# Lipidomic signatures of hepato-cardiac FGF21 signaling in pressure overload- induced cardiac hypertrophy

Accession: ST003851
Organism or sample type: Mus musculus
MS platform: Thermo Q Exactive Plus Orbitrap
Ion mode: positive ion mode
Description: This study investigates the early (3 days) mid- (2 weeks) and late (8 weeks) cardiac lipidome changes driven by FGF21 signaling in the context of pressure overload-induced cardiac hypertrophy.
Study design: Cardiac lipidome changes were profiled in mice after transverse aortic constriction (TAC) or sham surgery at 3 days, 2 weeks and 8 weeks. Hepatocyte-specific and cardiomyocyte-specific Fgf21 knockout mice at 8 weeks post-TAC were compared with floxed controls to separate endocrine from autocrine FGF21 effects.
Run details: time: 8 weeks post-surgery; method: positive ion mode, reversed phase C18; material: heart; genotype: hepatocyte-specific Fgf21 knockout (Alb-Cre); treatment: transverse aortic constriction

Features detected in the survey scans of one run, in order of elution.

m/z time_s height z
304.2020 926 8.4e5 -
252.1788 926 7.8e5 -
212.1476 926 7.7e5 -
284.1970 926 7.1e5 -
173.1288 928 8.7e5 -
262.2028 928 8.2e5 -
163.0868 928 7.4e5 -
178.1076 929 8.1e5 -
243.1897 931 1.2e6 -
152.1436 933 8.8e5 -
261.1235 938 1.3e6 -
228.1344 938 7.3e5 -
269.1972 940 1.1e6 -
228.1497 940 1.0e6 -
266.1976 940 9.9e5 -
249.1792 940 9.6e5 -
255.1816 940 9.2e5 -
193.1450 940 9.0e5 -
275.1754 940 8.9e5 -
200.1839 940 8.3e5 -
208.1698 940 8.1e5 -
254.1499 942 9.1e5 -
276.2264 942 8.8e5 -
238.1994 942 8.6e5 -
236.2122 942 7.9e5 -
152.1265 942 7.3e5 -
793.5726 944 7.4e5 -
291.2373 944 7.3e5 -
187.1233 944 7.2e5 -
836.5955 947 1.3e6 -
992.8630 949 1.3e6 -
209.1762 952 8.3e5 -
295.2492 952 7.1e5 -
170.1290 954 7.0e5 -
269.1762 954 6.8e5 -
183.1574 956 6.9e5 -
187.1233 967 7.4e5 -
880.6218 970 1.1e6 -
197.2015 970 7.3e5 -
168.1215 970 7.0e5 -
285.2174 972 7.0e5 -
396.3323 974 8.2e5 -
259.1654 974 7.2e5 -
236.2121 977 6.7e5 -
293.2447 977 6.1e5 -
159.1211 981 5.9e5 -
228.1345 983 7.4e5 -
235.1889 985 7.2e5 -
285.2073 985 5.6e5 -
163.0868 986 7.5e5 -
284.2121 986 7.4e5 -
272.1758 986 7.1e5 -
193.1612 986 6.4e5 -
296.2444 986 6.0e5 -
291.2373 994 6.8e5 -
793.5725 995 6.1e5 -
152.1265 999 6.3e5 -
348.2952 999 6.0e5 -
263.1391 1002 7.0e5 -
924.6482 1004 7.4e5 -
236.1397 1006 7.8e5 -
221.2015 1006 6.7e5 -
236.1866 1008 1.1e6 -
168.1215 1008 7.6e5 -
257.1496 1008 7.0e5 -
285.3345 1010 8.1e5 -
297.2287 1010 6.2e5 -
242.1499 1011 6.7e5 -
159.1130 1011 6.6e5 -
396.3322 1011 6.6e5 -
152.1436 1011 6.4e5 -
305.2450 1011 6.4e5 -
155.1545 1013 7.8e5 -
268.2383 1017 7.6e5 -
178.0865 1017 7.5e5 -
188.1647 1017 7.3e5 -
236.1949 1020 7.5e5 -
233.1287 1020 7.2e5 -
280.2382 1022 7.2e5 -
313.2122 1022 7.1e5 -
297.2288 1022 6.9e5 -
171.1130 1022 6.8e5 -
293.2457 1022 6.6e5 -
152.1265 1026 7.6e5 -
340.3938 1026 6.4e5 -
185.2014 1026 6.3e5 -
214.1188 1027 7.0e5 -
299.1965 1029 6.4e5 -
202.1077 1031 6.6e5 -
178.1076 1036 8.9e5 -
348.2951 1036 7.3e5 -
295.2491 1038 7.7e5 -
291.2372 1040 7.6e5 -
188.1647 1040 6.6e5 -
270.1965 1040 6.5e5 -
265.1659 1041 7.0e5 -
152.1436 1041 6.9e5 -
183.1573 1043 7.3e5 -
224.1837 1045 9.6e5 -
157.1700 1045 6.8e5 -
238.1994 1047 7.5e5 -
224.1868 1047 6.8e5 -
315.2543 1047 6.6e5 -
322.2239 1047 6.4e5 -
157.0973 1050 6.9e5 -
482.4055 1050 6.0e5 -
272.2121 1052 6.1e5 -
238.1439 1054 8.3e5 -
272.1758 1054 7.2e5 -
307.2379 1054 6.2e5 -
313.2121 1056 7.6e5 -
159.1130 1056 7.0e5 -
202.1077 1057 6.9e5 -
193.1612 1057 6.8e5 -
183.1573 1059 7.1e5 -
159.1211 1063 6.1e5 -
279.1816 1066 7.1e5 -
310.2125 1066 6.7e5 -
305.2450 1066 6.2e5 -
157.0973 1066 6.0e5 -
213.1680 1068 9.3e5 -
272.2122 1068 6.2e5 -
280.2382 1070 6.1e5 -
221.2014 1073 6.6e5 -
284.2122 1079 8.5e5 -
285.3345 1081 7.1e5 -
270.1965 1082 8.2e5 -
284.1969 1082 8.1e5 -
242.1500 1082 6.9e5 -
270.1814 1082 6.7e5 -
157.0973 1082 6.2e5 -
224.1838 1086 8.8e5 -
152.1436 1086 7.3e5 -
307.2379 1088 8.0e5 -
236.2121 1091 8.0e5 -
202.1189 1091 7.9e5 -
348.2951 1091 7.3e5 -
266.1976 1091 6.9e5 -
183.1573 1091 6.8e5 -
315.2544 1091 6.6e5 -
208.1698 1093 8.9e5 -
171.1575 1095 7.0e5 -
169.0974 1097 1.2e6 -
238.1074 1097 1.2e6 -
291.2372 1097 7.5e5 -
305.2224 1097 7.3e5 -
209.1762 1100 6.7e5 -
183.1213 1102 9.8e5 -
320.2809 1104 1.2e6 -
154.1422 1104 9.2e5 -
236.1397 1104 8.0e5 -
482.4056 1104 7.0e5 -
193.0974 1105 8.7e5 -
322.2240 1107 6.9e5 -
333.2838 1107 6.6e5 -
279.1704 1109 1.2e6 -
272.1758 1109 7.9e5 -
270.1813 1109 6.5e5 -
178.1592 1111 9.1e5 -
348.2951 1111 8.9e5 -
307.2323 1111 8.0e5 -
188.1647 1113 8.7e5 -
238.1800 1114 7.6e5 -
269.1496 1114 6.7e5 -
187.1232 1118 9.1e5 -
170.1371 1118 8.6e5 -
163.0868 1118 8.1e5 -
924.6480 1118 7.1e5 -
280.2382 1118 6.8e5 -
702.6235 1118 6.3e5 -
253.2274 1120 1.2e6 -
571.4149 1120 1.0e6 -
277.1548 1120 1.0e6 -
152.1436 1120 7.8e5 -
793.5727 1120 7.3e5 -
266.1387 1121 1.2e6 -
338.3418 1121 9.2e5 -
749.5463 1121 9.0e5 -
335.2917 1121 7.6e5 -
331.2605 1121 7.2e5 -
271.2017 1123 1.3e6 -
283.1653 1123 1.3e6 -
396.3323 1123 9.3e5 -
274.2106 1123 6.5e5 -
163.1312 1127 1.3e6 -
168.1022 1127 1.2e6 -
259.1654 1127 8.3e5 -
280.2212 1127 8.1e5 -
291.1704 1127 6.4e5 -
251.1391 1128 1.2e6 -
154.0865 1128 1.2e6 -
253.2104 1128 1.0e6 -
573.4411 1128 9.3e5 -
159.1211 1128 7.4e5 -
321.2173 1128 6.7e5 -
176.0709 1130 1.1e6 -
162.0915 1130 1.1e6 -
617.4674 1130 1.0e6 -
321.2537 1130 1.0e6 -
214.1188 1130 8.8e5 -
